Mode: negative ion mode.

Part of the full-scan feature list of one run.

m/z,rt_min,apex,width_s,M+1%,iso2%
307.861,18.39,4.5e1,9,-,-
658.642,18.39,7.1e0,5,-,-
162.937,18.39,7.1e0,3,-,-
156.899,18.40,1.6e1,5,-,-
116.932,18.40,1.6e1,12,-,-
178.980,18.40,1.1e1,7,-,-
206.976,18.41,1.9e1,3,-,-
217.867,18.42,4.1e1,10,-,-
130.891,18.42,1.0e1,7,-,-
115.923,18.42,8.1e0,6,-,-
146.905,18.42,6.5e0,4,-,-
103.926,18.43,2.1e1,10,-,-
162.986,18.43,1.4e1,8,-,-
101.943,18.43,1.2e1,10,-,-
336.867,18.44,1.9e1,7,-,-
687.633,18.44,7.1e0,6,-,-
364.798,18.44,1.6e1,4,-,-
150.920,18.44,1.1e1,10,-,-
190.879,18.44,1.1e1,2,-,-
136.915,18.44,9.1e0,3,-,-
671.614,18.46,8.1e0,4,-,-
307.855,18.47,3.6e1,8,-,-
262.864,18.47,3.3e1,4,-,-
159.897,18.49,1.2e1,3,-,-
716.657,18.49,8.1e0,7,-,-
218.878,18.49,1.9e1,3,-,-
190.881,18.50,8.1e0,4,-,-
103.923,18.51,1.6e1,12,-,-
480.705,18.52,7.0e0,4,-,-
570.718,18.53,1.3e1,4,-,-
105.938,18.53,1.2e1,7,-,-
615.723,18.53,7.2e0,7,-,-
206.977,18.54,1.9e1,5,-,-
183.017,18.54,1.6e1,4,-,-
178.976,18.55,1.4e1,4,-,-
263.868,18.56,2.9e1,6,-,-
262.866,18.56,2.0e1,3,-,-
467.773,18.56,1.1e1,3,-,-
190.930,18.57,3.7e1,4,-,-
440.755,18.57,6.7e0,2,-,-
250.847,18.58,7.1e0,5,-,-
453.796,18.59,1.5e1,8,-,-
388.796,18.59,7.1e0,3,-,-
152.897,18.61,1.6e1,3,-,-
190.934,18.62,3.4e1,4,-,-
159.898,18.62,1.0e1,3,-,-
162.898,18.63,2.1e1,8,-,-
176.861,18.64,7.1e0,6,-,-
173.876,18.65,3.8e1,14,-,-
116.932,18.65,1.9e1,19,-,-
164.899,18.65,1.2e1,5,-,-
352.846,18.65,1.0e1,5,-,-
261.879,18.66,6.1e0,4,-,-
129.882,18.66,1.5e1,5,-,-
206.976,18.67,1.5e1,4,-,-
379.797,18.69,7.1e0,4,-,-
190.932,18.70,3.6e1,8,-,-
118.996,18.70,1.2e1,8,-,-
134.992,18.71,1.7e1,8,-,-
159.898,18.71,1.6e1,4,-,-
162.895,18.71,2.2e1,6,-,-
145.935,18.71,1.0e1,4,-,-
105.946,18.72,8.1e0,4,-,-
263.869,18.74,2.7e1,8,-,-
183.021,18.74,1.7e1,5,-,-
160.893,18.75,1.5e1,2,-,-
180.907,18.75,9.1e0,5,-,-
172.872,18.76,8.1e0,8,-,-
158.894,18.76,7.1e0,2,-,-
206.980,18.77,1.8e1,6,-,-
164.903,18.77,8.1e0,5,-,-
183.017,18.77,2.0e1,4,-,-
173.880,18.78,2.8e1,4,-,-
160.896,18.78,1.4e1,3,-,-
190.936,18.82,3.0e1,5,-,-
150.917,18.82,7.1e0,4,-,-
352.859,18.82,1.2e1,9,-,-
164.897,18.82,9.1e0,4,-,-
217.867,18.83,1.8e1,5,-,-
180.907,18.83,7.1e0,5,-,-
178.983,18.85,1.4e1,9,-,-
152.907,18.85,1.2e1,5,-,-
146.940,18.86,2.7e1,12,-,-
156.897,18.86,1.1e1,5,-,-
174.880,18.88,1.8e1,8,-,-
294.833,18.88,7.1e0,7,-,-
173.874,18.88,3.0e1,9,-,-
158.896,18.88,1.1e1,7,-,-
136.915,18.89,7.1e0,7,-,-
496.740,18.89,6.1e0,4,-,-
162.988,18.91,2.0e1,10,-,-
469.799,18.93,9.3e0,4,-,-
190.931,18.95,2.8e1,9,-,-
206.979,18.95,2.2e1,19,-,-
159.895,18.97,1.6e1,7,-,-
105.940,18.97,7.1e0,5,-,-
101.947,18.98,6.9e0,5,-,-
151.928,18.98,8.1e0,5,-,-
262.867,19.01,2.3e1,6,-,-
162.895,19.01,1.9e1,16,-,-
